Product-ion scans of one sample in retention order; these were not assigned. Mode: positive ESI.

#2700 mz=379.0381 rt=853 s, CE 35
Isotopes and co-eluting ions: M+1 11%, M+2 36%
strong (>30%): 310.9540 310.0507

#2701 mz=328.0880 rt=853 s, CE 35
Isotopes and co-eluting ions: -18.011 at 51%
strong (>30%): 166.0504 118.0545
medium (5-30%): 310.1094 284.0316 148.0876

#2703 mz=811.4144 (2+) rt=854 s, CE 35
strong (>30%): 736.6606 680.1102
medium (5-30%): 1222.5935 1165.5505 1164.5292 788.5471 737.6406 722.7236 680.9124 666.5216

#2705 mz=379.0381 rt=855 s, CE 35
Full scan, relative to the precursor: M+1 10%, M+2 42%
strong (>30%): 310.9466
medium (5-30%): 309.9871

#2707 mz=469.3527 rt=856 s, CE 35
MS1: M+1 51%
strong (>30%): 460.7175 451.1385 432.9966 422.8562 410.1206 222.9752
medium (5-30%): 353.1432 334.2537 325.2467 297.7822

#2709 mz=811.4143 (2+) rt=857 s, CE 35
strong (>30%): 736.9912 680.1207
medium (5-30%): 1165.5648 1164.5809 793.5389 788.5609 736.2550 722.7507 681.0045 666.6414

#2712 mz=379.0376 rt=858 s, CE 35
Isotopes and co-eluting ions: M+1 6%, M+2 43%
strong (>30%): 310.9619 310.0576

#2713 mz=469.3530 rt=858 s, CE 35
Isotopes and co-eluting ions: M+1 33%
strong (>30%): 451.2166 437.0298 424.9723 405.1567
medium (5-30%): 445.6774 442.2607 439.9515 433.1755 397.2957 377.2259

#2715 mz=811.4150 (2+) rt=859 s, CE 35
strong (>30%): 736.6310
medium (5-30%): 1165.5637 1164.5912 788.5751 787.8288 737.3843 722.7253 680.5782 679.8726 666.5104

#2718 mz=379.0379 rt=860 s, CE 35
strong (>30%): 310.9706 310.0380

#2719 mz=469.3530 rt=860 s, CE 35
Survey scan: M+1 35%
strong (>30%): 451.2841 412.3777 354.3224 317.3823
medium (5-30%): 459.0699 439.4464 423.1785 377.2262 302.9255 209.0547

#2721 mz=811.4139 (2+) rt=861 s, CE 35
strong (>30%): 736.6522 680.4673
medium (5-30%): 1165.5966 1164.5511 788.6180 787.9578 737.4538 722.7014 679.7892 666.5566

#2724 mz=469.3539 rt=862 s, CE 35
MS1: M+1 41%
strong (>30%): 451.1314 440.8453 433.0334 415.8246 399.1630 396.2388 371.2222 347.0815 332.1960 259.1824

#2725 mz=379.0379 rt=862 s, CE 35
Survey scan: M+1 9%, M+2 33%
strong (>30%): 310.9595 310.0655

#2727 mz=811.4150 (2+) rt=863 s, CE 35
strong (>30%): 737.0085 736.3188 680.4957
medium (5-30%): 1165.5503 1164.5466 793.1945 788.2890 722.6819 679.7951 666.1275

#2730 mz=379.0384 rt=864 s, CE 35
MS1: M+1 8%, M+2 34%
strong (>30%): 310.9786 309.9694

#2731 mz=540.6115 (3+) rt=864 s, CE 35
strong (>30%): 808.3376 736.4212 653.7148 514.0512 512.3956 466.8063 439.1939 421.2616 221.1075 205.1366

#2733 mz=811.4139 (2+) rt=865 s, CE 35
strong (>30%): 736.6550 680.1008
medium (5-30%): 1165.5291 1164.4899 788.9617 788.1705 737.4849 722.6808 681.0085 666.1316

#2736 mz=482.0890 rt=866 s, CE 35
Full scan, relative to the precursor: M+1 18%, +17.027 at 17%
strong (>30%): 472.6996 467.7838 464.5575 463.2369 429.0488 391.0362 384.9284 367.4230 308.1006 234.9837

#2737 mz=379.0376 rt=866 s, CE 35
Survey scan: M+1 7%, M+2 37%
strong (>30%): 310.9707 309.9696

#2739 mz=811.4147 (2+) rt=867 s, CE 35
strong (>30%): 737.0141 736.3350 680.1070
medium (5-30%): 1165.5502 1164.5525 793.2244 788.1843 722.7265 680.9552 666.1976

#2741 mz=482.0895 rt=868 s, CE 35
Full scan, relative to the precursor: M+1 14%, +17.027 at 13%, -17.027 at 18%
strong (>30%): 465.1957 464.2063 463.2236 320.0305 283.1660
medium (5-30%): 406.8321 356.2516 353.2365 307.9761 284.1580

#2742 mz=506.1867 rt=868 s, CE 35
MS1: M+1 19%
strong (>30%): 488.1209 326.7576 308.9447 165.1044 147.1602
medium (5-30%): 488.9922 471.3426 470.6831 326.1397 308.2751

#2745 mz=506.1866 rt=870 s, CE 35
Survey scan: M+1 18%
strong (>30%): 488.5722 326.8852 308.8543 165.0864 147.1519
medium (5-30%): 494.0220 487.6680 460.2504 326.2584 325.1677

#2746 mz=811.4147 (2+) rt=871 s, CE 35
strong (>30%): 736.6545 680.1284
medium (5-30%): 1165.5477 1164.5524 788.5974 787.8065 737.5764 722.6552 680.8701 666.1201

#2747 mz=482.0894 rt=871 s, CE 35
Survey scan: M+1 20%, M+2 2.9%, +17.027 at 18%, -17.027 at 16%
strong (>30%): 464.9560 464.3444 463.1913 384.8167 319.8162
medium (5-30%): 404.7724 353.3124 337.8209 272.8593 235.1730

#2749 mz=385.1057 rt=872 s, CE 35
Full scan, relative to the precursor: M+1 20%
strong (>30%): 223.0310
medium (5-30%): 367.0440 146.1707
weak (<5%): 352.0825

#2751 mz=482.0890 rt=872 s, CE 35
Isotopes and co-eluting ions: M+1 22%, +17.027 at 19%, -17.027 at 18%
strong (>30%): 465.3042 463.7091 459.1183 384.7483 350.4084 320.1032 270.0266 235.2920
medium (5-30%): 294.9604 253.2340

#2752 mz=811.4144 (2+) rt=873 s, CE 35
strong (>30%): 736.6187 680.1567
medium (5-30%): 1165.5935 1164.5303 789.1141 788.1495 737.5823 722.6809 680.9703 666.1079

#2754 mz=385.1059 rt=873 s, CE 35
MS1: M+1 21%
strong (>30%): 223.0465
medium (5-30%): 367.0402 146.1502
weak (<5%): 352.1294

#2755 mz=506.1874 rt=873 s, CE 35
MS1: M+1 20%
strong (>30%): 400.9151 387.7905 377.0956 324.8058 164.8741
medium (5-30%): 471.1314 470.2959 441.1760 316.0900 283.9410

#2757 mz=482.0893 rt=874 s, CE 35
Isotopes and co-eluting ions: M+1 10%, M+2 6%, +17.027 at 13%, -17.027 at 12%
strong (>30%): 464.7247 384.9190 320.3323
medium (5-30%): 362.0365 329.7480 283.2466 219.9321 173.1640 170.1426 146.0876

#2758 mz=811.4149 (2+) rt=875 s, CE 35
strong (>30%): 736.6016 680.0798
medium (5-30%): 1165.5669 1164.5413 1065.4724 788.1891 737.4964 723.1454 680.9835 666.1004

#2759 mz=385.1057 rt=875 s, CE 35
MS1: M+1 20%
strong (>30%): 223.0097
medium (5-30%): 367.0081 146.0661
weak (<5%): 352.1724 289.0383 265.1048

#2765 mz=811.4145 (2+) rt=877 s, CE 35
strong (>30%): 736.6636 680.1863
medium (5-30%): 1165.5858 1164.5327 793.9938 788.5324 737.4598 722.7057 680.9250 666.1483

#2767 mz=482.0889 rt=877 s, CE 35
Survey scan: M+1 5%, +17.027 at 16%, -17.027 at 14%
strong (>30%): 473.3974 464.2491 384.9004 320.0833 253.3189
medium (5-30%): 472.5069 465.2010 423.0947 327.0721 317.1503

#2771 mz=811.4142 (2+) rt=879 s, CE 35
strong (>30%): 736.6700 680.1686
medium (5-30%): 1165.6329 1164.5592 793.6993 788.2050 737.4403 723.0753 680.9693 666.1390

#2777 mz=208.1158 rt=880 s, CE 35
strong (>30%): 190.0594 184.9768 167.1333
medium (5-30%): 191.1051 187.7935 151.1998 149.0973 146.1830 144.9840 134.0726

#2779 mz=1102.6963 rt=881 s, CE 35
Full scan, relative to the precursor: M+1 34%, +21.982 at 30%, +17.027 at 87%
strong (>30%): 1084.6448 666.2478 665.2374
medium (5-30%): 1083.8921 1044.4668 891.8857 648.4105 647.3174 486.3614 485.3964

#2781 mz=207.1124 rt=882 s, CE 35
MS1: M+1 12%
strong (>30%): 151.1442 133.0863 89.1198
medium (5-30%): 190.0660 189.0468 145.0787
weak (<5%): 179.0032 175.1566 107.1129

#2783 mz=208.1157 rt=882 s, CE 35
strong (>30%): 190.1106 185.0441 167.1328
medium (5-30%): 191.1894 188.2252 180.1230 146.1207 145.1352 138.1747 89.1115

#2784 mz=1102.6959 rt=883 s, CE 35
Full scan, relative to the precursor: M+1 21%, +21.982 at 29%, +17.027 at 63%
strong (>30%): 1084.6614 666.2649 665.2440 647.2749
medium (5-30%): 1083.6067 1044.4026 1043.3646 648.3596 486.3045 485.2263

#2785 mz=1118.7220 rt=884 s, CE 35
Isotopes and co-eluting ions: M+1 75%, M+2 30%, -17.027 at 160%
strong (>30%): 1091.5376 910.3748 487.2621
medium (5-30%): 785.5187 763.3047 339.9741

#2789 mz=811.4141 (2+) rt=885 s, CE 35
strong (>30%): 736.5731 680.1082
medium (5-30%): 1165.6240 1164.5111 793.5900 788.1265 737.4612 722.6383 680.9691 666.1115

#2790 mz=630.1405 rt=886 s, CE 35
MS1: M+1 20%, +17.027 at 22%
strong (>30%): 612.3232 611.3140 534.2628 496.4280 384.7667
medium (5-30%): 586.6343 531.0215 480.1752 465.2859 426.0045

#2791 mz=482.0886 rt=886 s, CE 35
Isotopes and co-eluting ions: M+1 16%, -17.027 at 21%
strong (>30%): 465.0971 464.1714 463.3900 455.1059 384.8419
medium (5-30%): 473.3867 440.3475 396.4086 367.1090 270.1110

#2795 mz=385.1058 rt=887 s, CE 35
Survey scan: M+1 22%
strong (>30%): 223.0412
medium (5-30%): 367.0965 146.1562
weak (<5%): 352.1274 289.1124

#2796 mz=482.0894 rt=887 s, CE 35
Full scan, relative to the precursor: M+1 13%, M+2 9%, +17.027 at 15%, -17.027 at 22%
strong (>30%): 464.7927 463.9450 446.2382 401.7078 384.9396
medium (5-30%): 473.2991 448.2134 416.9313 405.2285 320.1287

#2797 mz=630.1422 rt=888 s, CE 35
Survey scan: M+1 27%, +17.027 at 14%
strong (>30%): 612.4880 611.2999 597.3005 571.6126 563.2800 433.9230 415.9883 301.2032 295.9853 243.9819

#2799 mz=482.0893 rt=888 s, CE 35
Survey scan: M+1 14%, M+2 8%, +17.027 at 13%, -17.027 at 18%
strong (>30%): 385.0608
medium (5-30%): 472.3725 464.9898 464.2203 447.4335 380.0138 367.2606 283.3278 270.0843 156.1698

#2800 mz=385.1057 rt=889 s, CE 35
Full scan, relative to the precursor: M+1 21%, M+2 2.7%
strong (>30%): 223.0671
medium (5-30%): 367.0905 146.1485
weak (<5%): 352.0962 289.1402

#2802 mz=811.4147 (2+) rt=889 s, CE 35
strong (>30%): 737.0344 736.3422 680.0783
medium (5-30%): 1165.5454 1164.5560 788.5697 787.9272 722.6422 680.8939 666.1214

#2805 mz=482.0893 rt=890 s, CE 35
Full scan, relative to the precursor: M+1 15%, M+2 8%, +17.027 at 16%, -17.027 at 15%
strong (>30%): 465.1408 464.3988 385.2701
medium (5-30%): 473.3394 436.3444 386.8876 330.2764 276.6933 273.0514 262.9686

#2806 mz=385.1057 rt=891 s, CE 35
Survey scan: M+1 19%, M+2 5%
strong (>30%): 223.0428
medium (5-30%): 367.0229 146.1173
weak (<5%): 352.0360 289.1540

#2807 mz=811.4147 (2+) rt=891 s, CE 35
strong (>30%): 736.9833 736.3257 680.4738 679.8203
medium (5-30%): 1222.5896 1165.5420 1164.5424 788.1617 722.6567 666.5515

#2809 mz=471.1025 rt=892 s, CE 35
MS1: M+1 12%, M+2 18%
strong (>30%): 396.0616 342.0523 308.0672
medium (5-30%): 453.0746 325.1962 274.1409 266.8983 256.0484 199.2130 179.1324

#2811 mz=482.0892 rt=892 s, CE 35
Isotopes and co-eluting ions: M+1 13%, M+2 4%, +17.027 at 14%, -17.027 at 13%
strong (>30%): 465.2064 464.2612 385.0692 283.0950
medium (5-30%): 359.8837 345.1554 337.2880 320.1682 236.0518 200.1586

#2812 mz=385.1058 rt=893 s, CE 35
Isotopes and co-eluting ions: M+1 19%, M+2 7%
strong (>30%): 223.0743
medium (5-30%): 367.0436 146.0829
weak (<5%): 352.0989 289.1165

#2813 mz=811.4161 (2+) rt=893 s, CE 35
strong (>30%): 736.6189 680.1010
medium (5-30%): 1165.5887 1164.5441 788.7630 787.8779 737.4882 723.0599 680.9767 666.1307

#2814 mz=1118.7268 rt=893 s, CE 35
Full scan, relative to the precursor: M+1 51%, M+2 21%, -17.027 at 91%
strong (>30%): 853.9657

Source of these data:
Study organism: Brassica oleracea var. capitata
MS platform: LTQ-FT (Thermo Fisher Scientific)
Sample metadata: organism: Brassica oleracea var. capitata; cultivar: Hatukoi; tissue: leaf
Data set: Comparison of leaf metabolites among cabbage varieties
